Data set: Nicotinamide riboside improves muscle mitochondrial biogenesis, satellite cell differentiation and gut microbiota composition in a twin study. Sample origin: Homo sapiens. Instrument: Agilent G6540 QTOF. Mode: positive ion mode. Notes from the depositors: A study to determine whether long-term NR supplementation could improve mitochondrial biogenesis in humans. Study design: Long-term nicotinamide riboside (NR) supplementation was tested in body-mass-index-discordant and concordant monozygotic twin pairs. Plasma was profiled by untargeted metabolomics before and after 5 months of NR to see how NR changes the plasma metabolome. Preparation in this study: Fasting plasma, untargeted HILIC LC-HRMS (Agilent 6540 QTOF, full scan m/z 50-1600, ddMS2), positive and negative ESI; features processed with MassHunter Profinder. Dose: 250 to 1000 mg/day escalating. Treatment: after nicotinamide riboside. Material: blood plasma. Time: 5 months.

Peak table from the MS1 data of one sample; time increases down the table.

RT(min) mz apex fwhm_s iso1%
1.24 716.552 3.7e2 9 -
1.25 594.485 1.6e3 4 -
1.25 336.318 1.3e3 10 -
1.25 578.418 9.6e2 4 -
1.25 719.570 9.3e2 7 57
1.25 226.181 8.8e2 9 -
1.25 611.244 8.3e2 3 53
1.25 195.186 5.5e2 13 -
1.25 142.098 4.9e2 16 -
1.25 300.201 4.6e2 2 -
1.25 618.485 4.5e2 4 -
1.26 191.118 9.6e2 3 -
1.26 999.675 7.5e2 3 50
1.26 591.451 6.8e2 5 -
1.26 721.581 6.4e2 4 -
1.26 440.381 5.8e2 9 -
1.26 746.563 4.8e2 7 -
1.27 558.296 2.0e3 3 27
1.27 598.385 1.3e3 3 -
1.27 717.557 1.1e3 4 37
1.27 502.330 1.0e3 6 -
1.27 122.053 6.5e2 15 -
1.27 619.258 6.2e2 4 -
1.27 193.142 4.6e2 7 -
1.27 811.608 4.4e2 6 -
1.27 199.178 4.3e2 5 -
1.28 596.368 1.6e3 4 49
1.28 566.453 1.4e3 4 -
1.28 466.323 1.4e3 4 -
1.28 105.954 1.4e3 16 -
1.28 1029.685 7.2e2 2 -
1.28 484.406 4.0e2 14 -
1.29 377.326 1.4e3 12 -
1.29 590.453 9.1e2 4 -
1.29 975.678 7.2e2 4 86
1.29 1277.901 5.5e2 2 70
1.29 251.182 3.8e2 5 -
1.30 537.536 1.3e3 16 -
1.30 595.259 1.2e3 4 50
1.30 585.231 1.2e3 3 39
1.30 128.081 8.6e2 4 -
1.30 574.317 7.3e2 3 -
1.30 152.070 7.2e2 4 -
1.30 181.168 6.1e2 6 -
1.30 148.112 6.0e2 20 -
1.30 90.935 4.9e2 16 -
1.30 679.508 4.9e2 8 -
1.30 256.177 4.1e2 4 -
1.30 74.096 4.0e2 7 -
1.30 410.350 3.7e2 6 -
1.31 585.476 5.7e2 26 -
1.31 1253.902 5.5e2 4 -
1.31 1255.919 5.0e2 2 -
1.32 590.322 1.5e3 3 -
1.32 1135.668 1.1e3 2 -
1.32 1137.684 9.2e2 3 -
1.32 239.149 8.6e2 4 -
1.32 199.131 8.1e2 11 -
1.32 628.500 7.2e2 25 -
1.32 1085.652 6.3e2 2 94
1.32 606.294 5.6e2 3 -
1.32 1117.716 5.3e2 2 -
1.32 691.539 4.5e2 4 -
1.33 258.171 1.8e3 4 -
1.33 1061.657 1.6e3 3 -
1.33 582.296 1.5e3 3 37
1.33 167.092 5.5e2 3 -
1.34 292.046 1.1e3 4 -
1.34 213.196 4.6e2 5 -
1.34 623.285 4.6e2 4 -
1.34 174.125 4.5e2 7 -
1.34 562.424 3.9e2 3 -
1.35 702.548 4.3e2 7 -
1.35 601.472 4.0e2 15 -
1.36 506.361 1.5e3 4 32
1.36 136.048 1.2e3 4 -
1.36 1592.073 8.7e2 2 73
1.36 249.107 7.3e2 3 -
1.36 688.519 5.0e2 23 -
1.37 302.197 1.4e3 2 -
1.37 1589.050 1.3e3 3 83
1.37 139.050 1.0e3 5 -
1.37 152.022 7.8e2 4 -
1.38 536.404 1.3e3 3 -
1.38 672.287 1.3e3 4 -
1.38 1082.670 6.7e2 2 -
1.39 396.163 1.2e3 2 -
1.39 1587.037 1.1e3 2 69
1.39 564.308 7.8e2 2 -
1.39 339.290 7.3e2 4 -
1.39 1096.616 5.4e2 3 -
1.40 1563.035 1.5e3 2 81
1.40 532.341 1.0e3 3 -
1.40 682.328 1.0e3 4 -
1.40 621.274 8.9e2 4 -
1.40 336.311 7.5e2 7 -
1.40 330.227 7.0e2 4 -
1.40 534.352 6.2e2 6 -
1.40 1055.707 5.8e2 2 -
1.40 1585.021 5.5e2 2 -
1.40 809.588 5.0e2 19 -
1.40 549.314 4.5e2 2 -
1.40 187.097 3.9e2 2 -
1.41 987.639 2.0e3 3 62
1.41 619.258 8.4e2 3 -
1.41 271.166 6.8e2 3 -
1.41 1079.639 6.0e2 2 -
1.41 523.237 5.1e2 4 -
1.41 812.615 4.2e2 16 -
1.42 1560.006 1.5e3 2 102
1.42 1104.602 1.1e3 2 63
1.42 1054.629 9.6e2 2 82
1.42 337.275 6.9e2 4 -
1.42 1556.985 5.4e2 2 -
1.44 963.639 1.6e3 3 -
1.44 578.393 8.1e2 3 -
1.44 1053.624 6.8e2 4 -
1.44 1043.134 6.4e2 2 -
1.44 1277.902 5.0e2 4 62
1.45 1532.984 8.3e2 4 83
1.45 671.320 4.7e2 2 -
1.46 313.273 1.6e3 5 32
1.46 1031.130 1.2e3 4 -
1.46 498.067 1.1e3 6 -
1.46 1030.128 9.9e2 4 -
1.46 599.435 7.3e2 4 -
1.46 1266.296 5.6e2 2 -
1.47 554.392 2.1e3 5 39
1.47 1508.987 2.0e3 4 68
1.47 104.107 1.3e3 4 -
1.47 1044.584 1.2e3 5 58
1.47 255.146 1.1e3 6 -
1.47 283.237 7.3e2 2 -
1.47 670.325 7.1e2 3 -
1.47 1253.900 6.7e2 4 80
1.47 318.226 5.2e2 6 -
1.47 1020.132 5.1e2 4 -
1.48 1018.130 2.0e3 2 -
1.48 595.257 1.4e3 5 52
1.48 1484.992 1.1e3 3 98
1.48 770.465 8.7e2 4 148
1.48 156.112 6.2e2 10 -
1.48 378.328 5.8e2 8 -
1.49 384.774 1.1e3 4 -
1.49 506.326 8.1e2 3 -
1.49 476.314 7.3e2 4 -
1.49 200.137 6.2e2 4 -
1.49 540.307 6.0e2 7 -
1.49 1042.567 5.9e2 2 -
1.49 1035.641 5.8e2 7 -
1.50 1001.667 1.5e3 4 73
1.50 574.318 1.0e3 7 -
1.50 532.281 1.0e3 4 -
1.50 208.134 8.2e2 4 -
1.50 585.226 7.3e2 2 -
1.50 312.156 5.5e2 5 -
1.50 811.602 4.4e2 14 -
1.51 975.652 1.7e3 3 56
1.51 640.317 1.0e3 5 -
1.51 999.649 7.9e2 4 55
1.51 557.444 7.8e2 12 -
1.51 158.103 7.3e2 8 -
1.51 136.049 7.3e2 15 -
1.51 229.200 6.6e2 7 -
1.51 558.301 5.7e2 4 -
1.52 504.308 1.4e3 4 -
1.52 268.104 9.5e2 3 -
1.52 513.420 7.0e2 27 -
1.52 585.264 5.1e2 5 -
1.52 560.309 5.0e2 8 -
1.52 1126.511 4.7e2 2 -
1.52 372.273 3.7e2 4 -
1.53 132.101 1.7e3 4 -
1.53 480.310 1.1e3 4 -
1.53 316.320 7.9e2 15 -
1.53 632.184 7.1e2 4 -
1.53 157.133 6.2e2 7 -
1.53 399.165 6.2e2 4 -
1.53 1206.426 6.1e2 4 -
1.53 528.435 5.9e2 2 -
1.53 251.184 5.3e2 6 -
1.53 575.319 4.5e2 4 -
1.53 538.538 4.4e2 14 -
1.53 462.320 3.7e2 6 -
1.54 181.084 1.7e3 3 -
1.54 711.104 7.2e2 4 -
1.54 171.150 6.5e2 3 -
1.54 709.101 6.2e2 4 -
1.54 815.007 4.6e2 5 -
1.54 408.333 4.2e2 6 -
1.54 255.207 4.2e2 5 -
1.55 159.028 1.1e3 4 -
1.55 312.160 6.8e2 3 -
1.55 199.132 6.6e2 5 -
1.55 813.008 6.5e2 4 -
1.55 229.198 6.4e2 19 -
1.55 223.216 5.8e2 5 -
1.55 515.412 5.3e2 6 -
1.55 675.673 4.6e2 4 -
1.55 208.169 4.0e2 4 -
